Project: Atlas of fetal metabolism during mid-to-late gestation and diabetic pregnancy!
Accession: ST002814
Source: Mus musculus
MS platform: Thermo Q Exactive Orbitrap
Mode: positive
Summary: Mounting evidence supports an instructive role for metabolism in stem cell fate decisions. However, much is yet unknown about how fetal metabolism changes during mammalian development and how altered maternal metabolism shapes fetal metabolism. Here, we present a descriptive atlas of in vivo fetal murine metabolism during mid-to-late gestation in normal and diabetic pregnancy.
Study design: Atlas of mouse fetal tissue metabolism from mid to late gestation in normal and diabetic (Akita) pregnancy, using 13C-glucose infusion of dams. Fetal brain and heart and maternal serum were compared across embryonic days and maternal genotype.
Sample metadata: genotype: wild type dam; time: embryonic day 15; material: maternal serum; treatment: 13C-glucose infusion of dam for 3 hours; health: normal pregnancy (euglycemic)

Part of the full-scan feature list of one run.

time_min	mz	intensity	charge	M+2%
17.10	240.873	7.8e4	-	-
17.10	160.928	7.3e4	-	-
17.10	638.698	6.4e4	-	-
17.10	722.680	6.3e4	-	-
17.10	356.777	6.0e4	-	-
17.10	478.741	5.5e4	-	-
17.10	414.743	5.4e4	-	-
17.10	746.660	5.4e4	-	-
17.10	562.723	5.1e4	-	-
17.10	540.741	5.0e4	-	-
17.10	370.753	4.4e4	-	-
17.10	662.679	4.4e4	-	-
17.10	760.636	4.0e4	-	-
17.10	160.890	3.9e4	-	-
17.10	183.919	3.8e4	-	-
17.10	498.725	3.6e4	-	-
17.10	640.697	3.6e4	-	-
17.10	682.661	3.6e4	-	-
17.10	844.618	3.4e4	-	-
17.10	130.952	3.1e4	-	-
17.10	98.926	3.1e4	-	-
17.10	178.846	2.6e4	-	-
17.10	178.902	2.6e4	-	-
17.10	930.598	2.2e4	-	-
17.15	176.867	8.7e4	-	-
17.15	89.069	6.7e4	-	-
17.15	143.926	6.4e4	-	-
17.15	176.811	6.0e4	-	-
17.15	127.953	3.1e4	-	-
17.15	822.636	2.7e4	-	-
17.15	144.982	2.6e4	-	-
17.21	176.937	8.9e4	-	-
17.21	243.980	8.8e4	-	-
17.21	94.954	5.7e4	-	-
17.21	94.906	3.7e4	-	-
17.21	198.898	1.6e4	-	-
17.27	288.006	9.7e4	-	-
17.27	198.922	5.6e4	-	-
17.27	232.040	3.8e4	-	-
17.33	194.876	2.5e4	-	-
17.33	152.920	2.3e4	-	-
17.33	642.698	1.0e4	-	-
17.33	250.092	7.8e3	-	-
17.38	277.094	4.9e4	-	-
17.38	172.919	2.8e4	-	-
17.38	137.980	2.8e4	-	-
17.38	153.957	2.0e4	-	-
17.38	234.865	1.1e4	-	-
17.38	174.896	9.5e3	-	-
17.38	641.702	8.9e3	-	-
17.44	176.852	2.4e4	-	-
17.44	676.654	2.2e4	-	-
17.44	738.653	1.8e4	-	-
17.44	838.609	1.2e4	-	-
17.44	740.652	1.0e4	-	-
17.44	778.608	8.5e3	-	-
17.44	876.566	6.4e3	-	-
17.50	192.159	3.5e4	-	-
17.50	201.159	1.9e4	-	-
17.50	212.104	1.4e4	-	-
17.50	678.652	1.3e4	-	-
17.50	146.165	1.2e4	-	-
17.50	776.609	1.2e4	-	-
17.50	157.979	1.1e4	-	-
17.50	742.655	8.9e3	-	-
17.50	137.081	7.6e3	-	-
17.50	250.037	7.0e3	-	-
17.50	150.120	5.8e3	-	-
17.50	101.071	4.9e3	-	-
17.50	152.070	4.8e3	-	-
17.55	118.120	6.9e3	-	-
17.61	418.755	6.6e3	-	-
17.61	238.179	5.8e3	-	-
17.67	332.788	7.3e3	-	-
17.67	372.777	6.6e3	-	-
17.73	250.843	1.7e4	-	-
17.73	320.836	1.1e4	-	-
17.73	356.803	1.1e4	-	-
17.73	290.831	8.5e3	-	-
17.73	438.749	7.8e3	-	-
17.73	212.851	7.4e3	-	-
17.73	218.102	7.3e3	-	-
17.73	454.723	4.7e3	-	-
17.73	116.107	4.5e3	-	-
17.73	156.138	4.0e3	-	-
17.79	212.104	2.4e4	-	-
17.79	238.890	1.7e4	-	-
17.79	274.858	1.4e4	-	-
17.79	316.814	1.1e4	-	-
17.79	212.136	1.1e4	-	-
17.79	422.775	9.0e3	-	-
17.79	296.257	7.3e3	-	-
17.79	316.867	6.7e3	-	-
17.79	372.829	6.5e3	-	-
17.79	200.183	6.0e3	-	-
17.79	118.073	5.8e3	-	-
17.85	266.865	4.3e4	-	-
17.85	218.891	2.3e4	-	-
17.85	234.869	2.2e4	-	-
17.85	212.057	2.0e4	-	-
17.85	328.865	2.0e4	-	-
17.85	196.878	1.3e4	-	-
17.85	350.847	1.2e4	-	-
17.85	208.938	9.9e3	-	-
17.85	220.889	7.6e3	-	-
17.85	290.884	7.6e3	-	-
17.85	574.803	7.4e3	-	-
17.85	118.100	7.4e3	-	-
17.85	148.096	7.0e3	-	-
17.85	268.863	6.5e3	-	-
17.85	406.801	6.0e3	-	-
17.85	113.071	5.7e3	-	-
17.85	129.066	5.4e3	-	-
17.85	186.123	5.3e3	-	-
17.91	212.127	3.9e4	-	-
17.91	156.945	2.1e4	-	-
17.91	258.884	1.6e4	-	-
17.91	272.032	1.5e4	-	-
17.91	300.841	1.4e4	-	-
17.91	222.917	1.3e4	-	-
17.91	394.845	1.0e4	-	-
17.91	308.881	9.9e3	-	-
17.91	234.922	9.6e3	-	-
17.91	200.935	8.1e3	-	-
17.91	235.956	7.6e3	-	-
17.91	412.847	7.5e3	-	-
17.91	500.868	6.8e3	-	-
17.91	228.006	6.4e3	-	-
17.91	152.972	6.1e3	-	-
17.91	244.924	5.6e3	-	-
17.91	180.101	4.3e3	-	-
17.97	202.918	3.5e4	-	-
17.97	180.904	1.4e4	-	-
17.97	312.891	1.3e4	-	-
17.97	219.026	7.9e3	-	-
17.97	290.917	7.1e3	-	-
17.97	290.909	6.9e3	-	-
17.97	334.873	6.8e3	-	-
17.97	228.910	6.6e3	-	-
17.97	266.906	6.5e3	-	-
17.97	454.812	6.1e3	-	-
17.97	278.911	5.8e3	-	-
17.97	235.117	5.7e3	-	-
17.97	390.827	5.4e3	-	-
17.97	212.940	5.1e3	-	-
17.97	322.901	4.8e3	-	-
17.97	101.060	3.8e3	-	-
18.03	142.026	3.3e4	-	-
18.03	178.903	2.6e4	-	-
18.03	250.891	2.4e4	-	-
18.03	136.946	2.4e4	-	-
18.03	242.910	1.8e4	-	-
18.03	218.042	1.7e4	-	-
18.03	284.866	1.5e4	-	-
18.03	158.922	1.3e4	-	-
18.03	219.929	1.3e4	-	-
18.03	312.899	1.0e4	-	-
18.03	211.957	8.9e3	-	-
18.03	400.880	6.8e3	-	-
18.03	193.143	4.2e3	-	-
18.03	200.164	4.0e3	-	-
18.09	128.953	1.0e5	-	-
18.09	209.068	8.3e4	1	6
18.09	168.946	5.3e4	-	-
18.09	212.129	3.7e4	-	-
18.09	212.178	3.6e4	-	-
18.09	218.895	3.3e4	-	-
18.09	289.933	1.3e4	-	-
18.09	356.889	1.0e4	-	-
18.09	378.872	1.0e4	-	-
18.09	390.876	9.7e3	-	-
18.09	204.915	8.2e3	-	-
18.09	434.867	7.5e3	-	-
18.09	367.910	6.2e3	-	-
18.09	122.027	5.8e3	-	-
18.09	125.096	3.8e3	-	-
18.15	212.174	3.2e4	-	-
18.15	175.119	2.3e4	-	-
18.15	213.094	1.9e4	-	-
18.15	438.838	9.6e3	-	-
18.15	296.917	6.5e3	-	-
18.15	250.933	5.5e3	-	-
18.15	204.159	4.5e3	-	-
18.15	139.075	4.1e3	-	-
18.21	184.961	6.8e3	-	-
18.21	292.907	6.2e3	-	-
18.21	180.964	5.7e3	-	-
18.27	140.971	2.5e4	-	-
18.27	234.917	1.2e4	-	-
18.27	206.943	8.4e3	-	-
18.33	226.936	1.5e4	-	-
18.33	228.195	1.1e4	-	-
18.33	228.950	9.1e3	-	-
18.39	124.041	8.1e3	-	-
18.39	145.097	6.0e3	-	-
18.39	151.086	4.2e3	-	-
18.45	164.930	1.4e4	-	-
18.45	422.863	8.7e3	-	-
18.45	108.081	3.9e3	-	-
18.51	342.169	4.7e3	-	-
18.51	171.088	4.5e3	-	-
18.57	268.893	1.1e4	-	-
18.57	362.897	8.2e3	-	-
18.57	118.052	5.4e3	-	-
18.63	198.961	6.7e3	-	-
18.69	143.039	1.4e5	-	-
18.69	203.955	2.5e4	-	-
18.69	202.107	6.5e3	-	-
18.69	384.904	6.3e3	-	-
18.69	188.941	6.3e3	-	-
18.69	122.096	3.7e3	-	-
18.75	218.948	1.8e4	-	-
18.75	220.925	5.8e3	-	-
18.75	274.935	5.4e3	-	-
18.81	212.105	2.8e4	-	-
18.81	142.948	2.5e4	-	-
18.81	212.138	9.6e3	-	-
18.81	296.051	5.8e3	-	-
18.81	258.928	3.8e3	-	-
18.87	144.043	6.6e3	-	-
18.87	84.081	5.3e3	-	-
18.87	236.112	4.6e3	-	-
18.87	278.927	4.5e3	-	-
18.93	212.086	3.4e4	-	-
18.93	187.944	5.7e3	-	-
18.93	172.169	5.5e3	-	-
18.93	131.107	4.9e3	-	-
18.93	189.123	4.5e3	-	-
18.93	419.891	3.9e3	-	-
18.99	296.925	2.3e4	-	-
18.99	202.068	1.8e4	-	-
18.99	340.915	1.7e4	-	-
18.99	212.065	9.5e3	-	-
18.99	126.052	8.8e3	-	-
18.99	89.071	5.9e3	-	-
18.99	215.016	5.8e3	-	-
18.99	458.885	5.0e3	-	-
18.99	198.112	4.6e3	-	-
18.99	198.016	4.1e3	-	-
18.99	161.050	4.1e3	-	-
18.99	536.862	3.5e3	-	-
19.05	262.937	7.1e3	-	-
19.05	312.999	4.1e3	-	-
19.05	347.980	4.0e3	-	-
19.11	406.886	7.5e3	-	-
19.11	421.321	4.2e3	-	-
19.11	352.919	3.5e3	-	-
19.17	219.982	3.3e4	-	-
19.17	212.135	8.6e3	-	-
19.17	200.164	4.2e3	-	-
19.23	297.959	2.9e4	-	-
19.23	418.892	2.0e4	-	-
19.29	150.026	4.7e3	-	-
19.29	99.056	4.0e3	-	-
19.29	112.051	3.5e3	-	-
19.34	212.011	3.2e4	-	-
19.41	212.130	3.0e4	-	-
19.41	133.097	6.2e3	-	-
19.41	188.091	5.3e3	-	-
19.41	216.123	4.9e3	-	-
19.41	239.013	3.4e3	-	-
19.47	117.102	6.0e3	-	-
19.53	212.073	1.0e4	-	-
19.53	203.006	9.6e3	-	-
19.53	212.111	9.1e3	-	-
19.53	223.954	5.9e3	-	-
19.53	210.061	4.9e3	-	-
19.53	198.149	4.2e3	-	-
19.59	212.061	3.6e4	-	-
19.59	274.959	7.8e3	-	-
19.59	306.927	5.5e3	-	-
19.59	288.195	5.1e3	-	-
19.64	212.178	3.1e4	-	-
19.64	275.977	6.2e3	-	-
19.64	229.154	6.1e3	-	-
19.64	195.974	5.4e3	-	-
19.71	212.014	3.6e4	-	-
19.71	81.017	6.4e3	-	-
19.71	112.076	4.4e3	-	-
19.77	212.128	4.1e4	-	-
19.77	201.972	5.4e3	-	-
19.77	419.891	4.2e3	-	-
19.82	164.136	4.2e3	-	-
19.82	151.086	4.0e3	-	-
19.88	374.902	2.2e4	-	-
19.88	162.070	1.2e4	-	-
19.88	223.980	5.6e3	-	-
19.88	134.081	5.4e3	-	-
19.88	187.132	4.9e3	-	-
19.88	189.123	4.7e3	-	-
19.88	198.123	4.7e3	-	-
19.88	216.159	4.2e3	-	-
19.88	191.027	4.2e3	-	-
19.88	150.026	4.2e3	-	-
19.94	212.064	2.9e4	-	-
19.94	217.949	8.2e3	-	-
19.94	437.897	7.5e3	-	-
19.94	335.906	5.5e3	-	-
19.94	258.156	5.3e3	-	-
19.94	177.085	4.1e3	-	-
20.00	198.001	3.8e4	-	-
20.00	212.105	2.9e4	-	-
20.00	256.983	8.8e3	-	-
20.00	221.016	8.2e3	-	-
20.00	220.177	5.4e3	-	-
20.00	405.198	5.3e3	-	-
20.00	299.956	5.3e3	-	-
20.00	260.911	5.0e3	-	-
20.00	84.045	4.6e3	-	-
20.00	342.169	4.4e3	-	-
20.06	145.019	2.1e4	-	-
20.06	244.117	5.3e3	-	-
20.06	415.915	4.0e3	-	-
20.12	212.115	1.2e4	-	-
20.12	235.977	5.6e3	-	-
20.12	258.928	4.5e3	-	-
20.12	206.138	4.4e3	-	-
20.18	212.077	9.3e3	-	-
20.18	102.013	7.6e3	-	-
20.18	191.110	6.0e3	-	-
20.18	118.052	4.9e3	-	-
20.18	117.139	4.5e3	-	-
20.18	355.945	4.1e3	-	-
20.18	116.107	4.1e3	-	-
20.18	397.905	3.8e3	-	-
20.24	321.912	4.9e3	-	-
20.30	120.024	1.7e4	-	-
20.30	125.096	4.2e3	-	-
20.30	304.986	4.2e3	-	-
20.36	171.089	5.4e3	-	-
20.36	352.937	4.7e3	-	-
20.36	206.102	4.6e3	-	-
20.42	316.990	4.4e3	-	-
20.42	196.039	4.1e3	-	-
20.42	171.120	3.9e3	-	-
20.48	212.105	3.0e4	-	-
20.48	76.040	2.2e4	-	-
20.48	200.164	4.0e3	-	-
20.48	199.014	3.8e3	-	-
20.48	458.884	3.6e3	-	-
20.48	227.199	3.6e3	-	-
20.54	163.029	2.0e4	-	-
20.54	156.002	1.5e4	-	-
20.54	538.838	6.9e3	-	-
20.54	347.980	6.5e3	-	-
20.54	187.132	5.3e3	-	-
20.60	215.102	5.5e3	-	-
20.60	334.960	3.7e3	-	-
20.60	240.170	3.7e3	-	-
20.65	212.011	4.1e4	-	-
20.65	240.047	7.2e3	-	-
20.65	135.080	5.7e3	-	-
20.65	319.929	4.1e3	-	-
20.65	331.943	4.0e3	-	-
20.65	216.159	4.0e3	-	-
20.71	138.055	4.3e3	-	-
20.77	300.922	1.3e4	-	-
20.77	212.118	6.8e3	-	-
20.77	286.200	3.5e3	-	-
20.83	212.179	4.1e4	-	-
20.83	222.946	8.3e3	-	-
20.83	164.136	4.4e3	-	-
20.83	241.085	4.2e3	-	-
20.83	110.060	3.8e3	-	-
20.89	236.112	5.1e3	-	-
20.95	212.105	3.0e4	-	-
20.95	212.052	1.2e4	-	-
20.95	419.914	8.8e3	-	-
20.95	212.138	8.6e3	-	-
20.95	212.071	8.1e3	-	-
20.95	359.921	8.0e3	-	-
20.95	392.286	5.4e3	-	-
21.01	277.957	1.4e4	-	-
21.01	360.901	5.2e3	-	-
21.01	447.345	5.1e3	-	-
21.01	260.942	5.1e3	-	-
21.01	342.169	4.5e3	-	-
21.01	421.320	4.4e3	-	-
21.01	108.081	4.0e3	-	-
21.01	348.977	4.0e3	-	-
21.06	259.962	6.7e3	-	-
21.06	304.986	4.7e3	-	-
21.06	193.143	4.1e3	-	-
21.06	205.118	3.9e3	-	-
21.13	84.045	4.8e3	-	-
21.13	131.106	4.6e3	-	-
21.18	294.024	8.3e3	-	-
21.18	180.101	4.3e3	-	-
21.18	187.107	4.1e3	-	-
21.18	161.050	4.1e3	-	-
21.18	210.061	3.8e3	-	-
21.24	188.175	3.8e4	-	-
21.24	274.993	3.1e4	-	-
21.24	280.983	6.0e3	-	-
21.24	216.123	5.4e3	-	-
21.24	251.993	5.1e3	-	-
21.24	299.956	3.7e3	-	-
21.30	212.058	2.9e4	-	-
21.30	216.047	1.3e4	-	-
21.30	212.066	9.2e3	-	-
